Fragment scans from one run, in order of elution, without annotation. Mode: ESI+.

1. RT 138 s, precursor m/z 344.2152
strong (>30%): 327.201
medium (5-30%): 133.085 177.112 328.203
weak (<5%): 89.059

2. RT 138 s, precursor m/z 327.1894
strong (>30%): 133.086 177.111
medium (5-30%): 89.059 107.070 134.088 178.113 221.138 239.146 283.175
weak (<5%): 90.060 208.048 265.171 310.200

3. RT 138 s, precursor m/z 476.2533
strong (>30%): 153.057 185.080 215.093 241.106 249.097 259.118 277.125 303.145 427.217
medium (5-30%): 151.096 171.062 175.096 195.118 197.080 281.100 304.143 391.193 428.231

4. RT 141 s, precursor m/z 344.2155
strong (>30%): 327.201
medium (5-30%): 133.085 177.110 317.204 320.117 328.207
weak (<5%): 89.062 135.103 144.041 154.094 170.122 175.120 177.163 217.965 239.153 239.948 283.156 317.098

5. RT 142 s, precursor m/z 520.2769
strong (>30%): 471.241
medium (5-30%): 89.058 133.085 153.053 177.112 185.082 195.120 215.092 221.141 229.104 239.153 259.118 260.118 273.132 303.143 347.168 472.246 503.270

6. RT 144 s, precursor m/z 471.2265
strong (>30%): 153.054 215.090 259.118 303.143 347.172
medium (5-30%): 133.083 171.068 175.098 185.078 195.119 197.081 220.096 229.109 239.147 260.119 271.108 304.155 365.173

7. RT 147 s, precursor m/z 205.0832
strong (>30%): 161.062 183.077
medium (5-30%): 95.081 129.104 137.056 139.049 145.010 148.056 163.023 164.064 174.074 179.017 181.037 184.081 185.966 188.975 189.039
weak (<5%): 148.085

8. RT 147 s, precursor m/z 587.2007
strong (>30%): 541.216
medium (5-30%): 207.057 233.070 249.058 347.097 491.135 497.187 526.254 542.229 543.232 585.259
weak (<5%): 231.048 243.051 254.081 255.106 373.049 391.118 509.134

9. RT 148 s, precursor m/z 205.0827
strong (>30%): 161.063 183.076 189.043
medium (5-30%): 85.063 139.050 140.039 163.032 164.032 184.080 184.881 185.968

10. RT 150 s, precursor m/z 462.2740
strong (>30%): 445.264
medium (5-30%): 101.060 133.085 177.111 189.110 446.266
weak (<5%): 145.087 239.155 242.108 303.084 447.274

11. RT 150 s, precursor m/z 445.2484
strong (>30%): 89.057 133.086 177.112 189.112 233.137 265.145 293.124
medium (5-30%): 101.060 145.086 178.125 207.122 234.145 251.147 271.105 312.084 313.189 331.168 401.243

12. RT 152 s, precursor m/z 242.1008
strong (>30%): 145.053 167.064 189.082 211.095 220.096
medium (5-30%): 89.059 123.115 149.059 154.054 161.065 182.047 189.043 196.035 196.086 203.912 208.122 225.159 233.072

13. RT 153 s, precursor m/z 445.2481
strong (>30%): 133.085 265.141
medium (5-30%): 89.058 101.060 145.086 177.112 189.111 193.095 201.116 239.145 247.133 248.054 266.137 283.170 295.174 331.151 334.070 357.215

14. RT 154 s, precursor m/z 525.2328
strong (>30%): 293.125
medium (5-30%): 277.112 294.126 523.228
weak (<5%): 202.066 295.118

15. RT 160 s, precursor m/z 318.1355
strong (>30%): 193.062 195.060 195.121 300.127 303.143 304.149 316.143
medium (5-30%): 107.071 109.029 117.052 177.112 196.133 211.046 215.094 239.084 239.141 277.091 305.096

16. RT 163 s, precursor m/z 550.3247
strong (>30%): 533.317
medium (5-30%): 133.085 177.113 189.112 195.125 482.258 534.321
weak (<5%): 99.047 101.060 239.148 295.172 327.202 356.129 489.293

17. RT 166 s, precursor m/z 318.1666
strong (>30%): 89.058 107.068 133.087 151.097 153.054 177.111 195.122 239.150 303.146
medium (5-30%): 109.028 185.079 197.081 217.106 283.168 285.133 305.097 305.158 318.170

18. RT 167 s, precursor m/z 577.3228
strong (>30%): 89.059 133.084 145.085
medium (5-30%): 101.061 109.025 171.101 177.110 189.110 207.127 215.124 221.143 233.142 241.106 273.135 283.175 317.159 337.142 359.158

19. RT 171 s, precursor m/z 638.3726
strong (>30%): 359.164 359.668 621.371
medium (5-30%): 87.043 133.086 145.084 177.110 178.120 215.129 360.167 381.198 569.321 575.216 622.374 623.374
weak (<5%): 210.081 343.146 618.347

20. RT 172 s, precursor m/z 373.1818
strong (>30%): 153.053 173.077 217.104 261.130 305.156 349.181
medium (5-30%): 89.058 109.028 129.051 133.086 151.096 195.120 239.146 241.105 259.114 285.131 303.145 347.169

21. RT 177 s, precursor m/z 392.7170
strong (>30%): 133.086 151.095 153.054 173.078 195.121 217.104 239.150 241.108 261.128 283.179 303.144 305.156 347.168 349.177 391.194
medium (5-30%): 89.060 109.028 125.061

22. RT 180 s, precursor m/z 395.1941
strong (>30%): 133.085 153.053 173.077 217.103 241.106 261.129 305.158 349.183
medium (5-30%): 89.059 129.054 151.098 195.121 218.104 285.138 329.156 348.169 391.197 393.207

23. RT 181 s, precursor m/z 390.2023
strong (>30%): 89.057 107.068 109.026 131.073 133.085 179.067 195.123 239.147 283.174 285.131 300.205 305.157 327.203 347.170
medium (5-30%): 110.033 125.072 150.023 371.238

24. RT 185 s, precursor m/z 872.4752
strong (>30%): 133.085 197.078 285.134 435.222 479.249 523.268 524.275 567.305 611.322 823.459
medium (5-30%): 175.099 241.104 329.157 373.187 391.192 417.210 603.193 824.443

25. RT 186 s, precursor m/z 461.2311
strong (>30%): 133.085 195.123 217.102 239.147 261.128 283.176 285.135 305.157 349.181 393.206 435.227 459.217
medium (5-30%): 89.058 173.076 177.107 306.159 373.188 437.237

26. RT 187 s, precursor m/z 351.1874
strong (>30%): 89.061 133.086 177.109 188.097 351.191
medium (5-30%): 97.968 134.087 144.076 178.113 197.086 221.141 302.069 305.196 311.155 323.373 327.205 347.171 349.182

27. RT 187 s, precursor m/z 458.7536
strong (>30%): 109.026 133.088 173.077 177.110 195.121 239.148 241.110 261.131 283.170 285.135 305.156 327.201 349.184 391.202 393.207 435.219
medium (5-30%): 153.053 217.104

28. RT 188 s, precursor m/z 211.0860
strong (>30%): 130.026 135.117 158.016 160.067 167.076 167.105 193.134 193.977 200.085
medium (5-30%): 79.081 172.093

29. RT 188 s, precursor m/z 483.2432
strong (>30%): 109.027 133.086 153.056 195.123 217.103 261.132 285.131 305.160 349.182 393.212
medium (5-30%): 173.077 177.111 239.151 241.108 435.222 438.237 479.263 481.258

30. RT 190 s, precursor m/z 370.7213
strong (>30%): 89.060 131.070 133.088 177.115 221.138 355.152
medium (5-30%): 87.050 101.061 191.184 239.189 283.170 295.112 309.186 315.098 318.907 327.206 340.233 362.244

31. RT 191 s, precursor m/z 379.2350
strong (>30%): 89.059 95.091 102.042 133.090 167.069 174.074 177.111 193.143 218.096 249.098 341.147 343.294 359.214 359.863 359.943 367.923 370.743 373.722

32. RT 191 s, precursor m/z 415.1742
strong (>30%): 89.058 133.082 261.132 392.184 393.190 409.084 413.208 415.170
medium (5-30%): 159.091 211.095 221.143 253.099 278.094 281.168 327.202 348.155 373.190 392.691

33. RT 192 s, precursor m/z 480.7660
strong (>30%): 103.076 177.113 217.107 239.145 261.131 305.158 327.201 349.177 391.193 393.210 479.245
medium (5-30%): 153.054 161.065 256.175 283.180 285.135 417.213 468.746

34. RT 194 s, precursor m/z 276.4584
strong (>30%): 107.048 151.020 189.045 206.017 207.049 212.918 219.076 233.070 234.956 247.084 247.967 248.162 252.054 253.960 257.964 263.007 266.951 269.066

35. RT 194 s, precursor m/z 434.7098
strong (>30%): 233.069 403.210 414.199
medium (5-30%): 107.066 111.040 133.086 177.109 215.080 251.081 265.165 274.146 330.082 390.866 392.191 403.709 404.212 405.209 414.711

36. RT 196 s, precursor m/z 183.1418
strong (>30%): 156.138
medium (5-30%): 97.968 100.074 113.037 137.096 141.057 155.124 157.140 159.969 160.964 177.982 181.036
weak (<5%): 105.033

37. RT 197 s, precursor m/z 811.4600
strong (>30%): 133.086 197.080 353.220 529.324 546.146 768.541
medium (5-30%): 90.060 177.120 237.006 295.083 307.078 313.091 343.076 406.069 531.130 565.115 601.149 775.196

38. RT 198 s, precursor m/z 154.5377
strong (>30%): 105.033
medium (5-30%): 100.990 119.053 145.016

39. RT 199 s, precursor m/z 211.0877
strong (>30%): 105.030 149.059 171.080
medium (5-30%): 133.977 150.074 167.945 170.123 172.978 175.109 175.148 182.925 188.975 193.119 195.946 199.081

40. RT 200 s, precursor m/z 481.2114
strong (>30%): 458.224 459.223 479.242
medium (5-30%): 102.065 196.092 207.115 221.134 232.124 233.074 277.092 284.175 303.111 330.157 367.084 398.669 444.838 447.735 478.768

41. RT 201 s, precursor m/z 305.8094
strong (>30%): 89.059 151.035 175.075 196.092 207.053 227.040 233.067 260.155 263.006 263.973 265.000 267.091 267.975 274.123 289.002 290.079 291.089 303.036

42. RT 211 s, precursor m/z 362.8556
strong (>30%): 89.058 133.085 177.113 277.098
medium (5-30%): 102.065 149.054 196.088 219.108 228.045 233.064 251.083 283.178 288.893 327.196 332.979 346.220 351.917 361.196

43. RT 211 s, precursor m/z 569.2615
strong (>30%): 89.061 184.071 195.062 233.073 239.150 306.150 524.775 535.292 538.296 546.276 560.316 560.804 566.318
medium (5-30%): 133.090 194.014 225.074 449.224 458.310

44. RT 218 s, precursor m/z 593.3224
strong (>30%): 89.062 133.085 177.111 327.205
medium (5-30%): 113.058 175.046 233.101 343.171 354.320 369.121 374.824 410.896 498.302 502.843 526.501 529.781 590.318 591.179

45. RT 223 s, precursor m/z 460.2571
strong (>30%): 89.059 133.085 177.111
medium (5-30%): 90.062 102.066 134.087 152.063 166.088 175.096 178.116 188.103 199.122 221.138 232.130 233.067 283.179 327.203 393.213

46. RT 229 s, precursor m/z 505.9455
strong (>30%): 89.058 133.085 177.112
medium (5-30%): 102.066 131.068 147.096 155.099 221.141 239.145 240.151 243.154 265.164 283.171 308.015 321.397 327.204 504.318 504.362

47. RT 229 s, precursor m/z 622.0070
strong (>30%): 123.079 222.964 260.039 311.942 373.127 385.105 396.947 401.133 430.841 443.456 465.839 477.844 491.275 494.792 512.502 540.002 562.219 620.201

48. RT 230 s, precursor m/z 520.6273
strong (>30%): 89.059 133.084 177.112
medium (5-30%): 102.066 131.071 146.090 174.071 221.138 239.145 247.933 265.165 283.172 309.204 393.212 419.217 498.493 507.499 511.055

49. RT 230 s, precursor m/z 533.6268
strong (>30%): 89.059 133.085 177.112
medium (5-30%): 102.068 113.062 146.094 166.085 175.091 178.117 188.102 195.124 210.116 221.139 233.785 327.204 328.204 448.155 508.916

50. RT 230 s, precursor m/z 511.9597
strong (>30%): 102.067 133.066 133.087 177.111 195.084 210.113 243.057 248.997 289.111 294.843 360.218 378.110 463.231 498.481 498.980 501.748 509.312 510.278

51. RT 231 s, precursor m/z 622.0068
strong (>30%): 89.054 133.062 133.084 222.139 227.931 235.136 245.944 282.021 331.178 475.995 477.987 509.893 528.809 540.001 558.014 575.142 613.698 620.423

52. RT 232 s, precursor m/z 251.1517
strong (>30%): 234.955
medium (5-30%): 100.076 150.045 159.980 169.015 175.108 176.939 214.899 214.917 231.092 232.928 232.965 235.139 235.973 241.119
weak (<5%): 198.929 248.807

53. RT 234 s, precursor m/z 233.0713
strong (>30%): 105.069 173.132 215.072 219.066

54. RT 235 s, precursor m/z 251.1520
strong (>30%): 232.934 234.948
medium (5-30%): 130.928 173.135 176.899 183.037 189.016 212.084 214.926 229.988 235.176 236.955 238.861
weak (<5%): 209.071 211.799 216.942 234.147 245.300

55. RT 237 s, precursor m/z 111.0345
strong (>30%): 88.024 97.026 99.013
weak (<5%): 109.062

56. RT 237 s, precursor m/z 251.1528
strong (>30%): 176.095 216.940 234.948
medium (5-30%): 95.081 117.089 219.075 231.098 233.148 240.103 245.968

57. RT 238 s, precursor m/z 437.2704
strong (>30%): 133.084 143.088 209.072 219.781 305.107 407.828 408.200 410.120 421.251 435.234 435.276
medium (5-30%): 89.057 161.061 296.996 325.016 334.135 335.185 419.243

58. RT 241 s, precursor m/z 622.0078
strong (>30%): 129.092 181.050 251.128 368.334 401.234 445.737 450.183 452.253 494.037 540.012 541.009 578.795 598.794 605.824 610.325 611.319 611.597 619.364

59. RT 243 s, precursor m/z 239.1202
strong (>30%): 105.032 163.075
medium (5-30%): 164.075 194.912
weak (<5%): 81.088

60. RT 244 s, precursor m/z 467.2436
strong (>30%): 87.047 118.057 251.123 340.128 349.189 351.183 352.864 381.046 385.170 405.143 416.133 446.867 456.754 465.242 465.294 465.392
medium (5-30%): 428.855 465.729

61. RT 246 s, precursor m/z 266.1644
strong (>30%): 105.069 175.072 188.082 189.091 195.028 195.097 230.931 242.080 245.033 247.156 249.113 249.155 256.117
medium (5-30%): 191.078 206.928 232.795 244.080 255.109

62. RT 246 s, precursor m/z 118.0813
strong (>30%): 101.022

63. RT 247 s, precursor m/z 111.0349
strong (>30%): 79.016 92.941 97.027 99.015 100.034

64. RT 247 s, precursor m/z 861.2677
strong (>30%): 161.057 175.039 205.045 208.114 261.155 315.095 355.666 363.727 401.063 412.126 459.156 473.099 531.184 549.636 669.330 833.312 859.273 859.461

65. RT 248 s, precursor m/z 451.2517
strong (>30%): 89.060 111.079 142.047 177.111 193.117 215.123 217.142 251.079 293.133 309.161 310.170 371.803 406.957 408.129 421.277 430.751 433.258 449.251

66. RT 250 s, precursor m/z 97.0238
strong (>30%): 78.998

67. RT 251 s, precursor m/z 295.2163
strong (>30%): 165.119 179.146 275.118 277.215
medium (5-30%): 93.067 121.067 151.111 189.118 206.110 223.118 224.116 248.945 257.144 259.201 276.152 287.093 293.166 293.210

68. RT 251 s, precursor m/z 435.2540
strong (>30%): 174.070 177.113 183.104 191.067 237.028 247.094 275.132 292.893 293.083 373.209 387.144 387.843 389.028 391.170 402.139 419.283 433.193 433.258

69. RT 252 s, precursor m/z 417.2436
strong (>30%): 117.088 168.067 173.100 177.107 193.140 209.139 227.128 231.133 233.130 243.917 245.141 269.912 270.955 307.844 329.118 339.401 353.090 369.195

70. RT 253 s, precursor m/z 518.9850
strong (>30%): 102.063 206.126 219.079 311.187 335.191 343.169 351.032 358.135 391.185 405.868 414.236 451.982 463.286 481.249 498.493 507.494 516.506 517.311

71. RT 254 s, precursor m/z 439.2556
strong (>30%): 85.066 89.060 103.073 117.091 118.093 133.087 145.042 147.099 180.107 195.108 242.065 265.160 300.167 400.856 416.135 420.190 421.961 423.115

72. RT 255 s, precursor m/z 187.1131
strong (>30%): 117.934 140.104 163.962 169.127 170.988
medium (5-30%): 171.035 183.089

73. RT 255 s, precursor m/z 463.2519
strong (>30%): 103.075 117.087 118.064 133.086 160.088 161.115 165.088 209.181 221.137 224.129 261.038 333.851 359.207 392.821 446.293 460.260 460.768 461.292

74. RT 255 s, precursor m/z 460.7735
strong (>30%): 103.074 117.090 147.101 147.133 165.112 177.112 267.183 297.192 341.707 459.236
medium (5-30%): 87.046 89.058 191.125 219.105 367.227 383.228 397.165 458.310

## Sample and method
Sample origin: Homo sapiens
Instrument: maXis
Study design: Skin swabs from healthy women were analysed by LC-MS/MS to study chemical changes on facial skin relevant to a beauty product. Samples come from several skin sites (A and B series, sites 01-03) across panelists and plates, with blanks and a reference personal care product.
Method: C18 reverse phase, ESI positive, maXis
Material: facial skin swab
Clinical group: healthy
Extract: ethanol-water 1:1
Title: Shiseido skin samples
Tags: skin, beauty products
